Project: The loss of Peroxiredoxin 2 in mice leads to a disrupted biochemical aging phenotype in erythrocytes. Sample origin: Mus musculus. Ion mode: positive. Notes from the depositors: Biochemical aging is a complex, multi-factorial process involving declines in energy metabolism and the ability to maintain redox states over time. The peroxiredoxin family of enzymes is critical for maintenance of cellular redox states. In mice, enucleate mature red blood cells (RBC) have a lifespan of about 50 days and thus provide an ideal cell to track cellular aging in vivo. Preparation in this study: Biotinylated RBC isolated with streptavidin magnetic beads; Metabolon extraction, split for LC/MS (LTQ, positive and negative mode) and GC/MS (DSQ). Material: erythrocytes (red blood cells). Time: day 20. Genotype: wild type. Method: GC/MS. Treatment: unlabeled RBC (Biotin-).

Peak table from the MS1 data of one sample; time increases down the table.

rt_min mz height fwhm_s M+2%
3.18 138.1 7.2e4 1 -
3.18 102.2 7.0e4 1 -
3.18 83.2 6.5e4 2 -
3.18 117.1 2.4e5 2 -
3.18 79.0 2.3e5 2 -
3.18 67.0 2.2e5 1 -
3.18 65.1 2.0e5 1 -
3.18 51.2 1.7e5 1 -
3.18 139.1 1.3e5 1 -
3.18 54.1 1.0e5 4 -
3.18 92.2 7.5e4 2 -
3.19 88.1 1.7e5 1 -
3.19 60.2 2.0e5 1 -
3.21 93.2 9.2e4 2 -
3.22 205.1 7.9e4 3 -
3.22 63.0 7.6e4 3 -
3.23 120.3 1.1e5 3 -
3.25 96.1 1.2e5 4 -
3.26 112.1 7.4e4 2 -
3.26 97.1 2.8e5 2 -
3.27 53.2 8.1e4 1 -
3.28 149.1 2.1e5 2 -
3.28 78.9 7.2e4 2 -
3.28 65.7 7.2e4 2 -
3.29 153.0 2.4e5 1 -
3.29 93.1 2.2e5 1 -
3.29 95.1 1.9e5 1 -
3.29 117.1 1.4e5 2 -
3.29 130.1 9.1e4 2 -
3.29 150.2 8.2e4 2 -
3.29 158.2 7.8e4 1 -
3.29 68.1 7.7e4 3 -
3.29 83.1 6.6e4 2 -
3.29 119.1 6.4e4 2 -
3.29 94.8 1.4e5 1 -
3.29 61.1 1.1e5 2 -
3.29 282.2 7.9e4 2 -
3.30 116.2 1.5e5 1 -
3.30 146.2 1.0e5 2 -
3.30 145.2 9.9e4 2 -
3.30 54.1 9.4e4 1 -
3.30 143.1 8.5e4 3 -
3.30 113.9 7.0e4 2 -
3.30 133.2 1.3e5 3 -
3.30 190.8 9.3e4 4 -
3.30 205.1 1.1e5 2 -
3.31 206.6 2.3e5 2 -
3.31 88.2 2.1e5 2 -
3.31 205.2 1.4e5 2 -
3.31 203.3 7.8e4 2 -
3.31 60.1 7.4e4 1 -
3.31 100.0 2.8e5 3 -
3.31 196.0 1.6e5 1 -
3.31 187.4 1.2e5 2 -
3.31 206.1 1.0e5 4 -
3.32 133.0 1.9e5 3 -
3.32 208.1 1.8e5 2 -
3.32 96.1 7.0e4 2 -
3.35 104.1 1.3e5 1 -
3.35 99.1 1.6e5 2 -
3.35 221.2 8.8e4 1 -
3.35 265.2 6.8e4 4 -
3.36 191.1 1.7e5 4 -
3.36 65.3 7.2e4 1 -
3.37 133.1 2.1e5 1 -
3.37 52.1 2.1e5 1 -
3.37 67.0 1.6e5 1 -
3.37 130.2 1.4e5 1 -
3.37 190.1 1.4e5 2 -
3.37 113.2 1.4e5 2 -
3.39 120.1 3.1e5 1 -
3.39 200.1 8.1e4 2 -
3.40 51.2 8.8e4 3 -
3.40 209.1 1.2e5 5 23
3.41 237.2 1.4e5 1 -
3.41 156.2 9.9e4 1 -
3.41 128.5 8.2e4 2 -
3.41 141.6 3.1e5 1 -
3.41 85.2 2.4e5 2 -
3.41 53.0 1.7e5 1 -
3.41 99.1 1.6e5 2 -
3.41 84.1 1.4e5 5 -
3.41 129.3 1.1e5 2 -
3.41 132.2 1.1e5 1 -
3.41 98.1 1.0e5 1 -
3.41 63.2 9.9e4 2 -
3.41 88.2 6.8e4 2 -
3.41 113.1 6.6e4 1 -
3.42 114.1 1.7e5 1 -
3.42 67.1 1.6e5 1 -
3.42 173.9 7.5e4 2 -
3.42 62.0 6.7e4 2 -
3.42 119.2 9.3e4 2 -
3.42 126.1 7.1e4 1 -
3.43 267.1 1.8e5 1 -
3.44 265.1 6.5e4 1 -
3.44 66.2 1.3e5 1 -
3.44 190.6 1.2e5 1 -
3.44 127.8 9.6e4 1 -
3.44 160.0 7.1e4 1 -
3.45 102.1 2.2e5 1 -
3.45 129.2 1.7e5 1 -
3.45 157.3 1.3e5 1 -
3.45 85.2 1.0e5 2 -
3.45 172.3 6.7e4 1 -
3.45 157.7 1.9e5 1 -
3.46 187.6 1.4e5 2 -
3.47 281.1 3.2e5 5 -
3.49 221.2 8.7e4 2 -
3.49 79.3 3.0e5 2 -
3.49 169.7 2.1e5 2 -
3.49 191.3 1.8e5 2 -
3.49 128.1 1.1e5 1 -
3.49 206.3 9.8e4 5 -
3.49 96.8 7.8e4 2 -
3.49 159.2 7.7e4 1 -
3.50 128.9 3.2e5 1 -
3.50 132.0 3.0e5 1 -
3.50 84.0 2.7e5 2 -
3.50 191.1 2.5e5 2 -
3.50 79.7 2.5e5 1 -
3.50 158.1 2.5e5 1 -
3.50 118.1 1.9e5 1 -
3.50 103.1 1.6e5 1 -
3.50 66.3 8.3e4 3 -
3.50 65.2 7.5e4 1 -
3.50 178.2 7.4e4 1 -
3.50 171.1 2.1e5 1 -
3.50 96.0 7.5e4 4 -
3.51 237.2 1.5e5 1 -
3.51 52.0 1.2e5 2 -
3.51 111.1 9.4e4 4 -
3.52 68.1 2.5e5 2 -
3.52 53.2 1.3e5 1 -
3.52 51.1 7.5e4 3 -
3.53 187.3 8.8e4 6 -
3.54 178.1 2.4e5 2 14
3.54 66.0 9.1e4 3 -
3.54 151.1 2.9e5 1 -
3.54 151.9 7.6e4 2 -
3.55 206.6 2.6e5 2 -
3.55 186.2 2.3e5 2 -
3.55 63.5 1.4e5 2 -
3.55 168.4 6.8e4 1 -
3.55 169.3 1.6e5 1 -
3.55 78.9 1.1e5 2 -
3.55 282.1 8.4e4 5 -
3.55 60.8 6.9e4 2 -
3.55 155.0 1.9e5 2 -
3.55 191.3 1.1e5 2 -
3.55 267.1 7.9e4 1 -
3.56 140.0 2.4e5 1 -
3.56 67.1 1.5e5 1 -
3.56 127.2 1.3e5 1 -
3.56 97.1 1.3e5 2 -
3.56 88.1 1.2e5 2 -
3.56 63.0 1.2e5 2 -
3.56 139.1 7.6e4 1 -
3.56 126.1 7.3e4 2 -
3.56 129.2 3.1e5 1 -
3.56 53.1 2.3e5 1 -
3.56 117.1 1.6e5 1 -
3.56 83.2 1.6e5 1 -
3.56 82.2 1.3e5 1 -
3.56 96.1 1.2e5 1 -
3.56 154.3 1.0e5 2 -
3.56 79.2 1.0e5 2 -
3.56 81.1 8.8e4 1 -
3.56 190.8 7.6e4 1 -
3.56 153.2 6.8e4 2 -
3.57 96.4 6.6e4 3 -
3.57 66.1 1.0e5 5 -
3.58 91.3 7.2e4 1 -
3.58 283.1 6.5e4 1 -
3.61 187.6 1.1e5 2 -
3.61 188.4 2.0e5 4 -
3.61 190.0 7.6e4 1 -
3.63 105.1 2.8e5 1 -
3.63 120.1 2.7e5 3 -
3.63 79.0 6.6e4 2 -
3.64 104.6 9.0e4 2 -
3.64 67.0 7.5e4 2 -
3.64 145.1 1.8e5 3 -
3.64 78.0 8.0e4 2 -
3.64 206.0 8.0e4 3 -
3.65 283.2 7.8e4 4 -
3.66 54.1 1.1e5 2 -
3.67 71.1 2.8e5 2 -
3.67 115.2 9.6e4 2 -
3.67 190.5 7.1e4 2 -
3.67 280.9 2.2e5 2 -
3.67 128.2 1.6e5 1 -
3.67 102.1 1.4e5 1 -
3.67 157.2 1.4e5 1 -
3.67 113.8 9.2e4 2 -
3.67 144.7 7.3e4 2 -
3.68 116.1 3.2e5 1 -
3.68 173.2 1.8e5 1 -
3.68 117.2 1.0e5 1 -
3.68 142.1 6.7e4 1 -
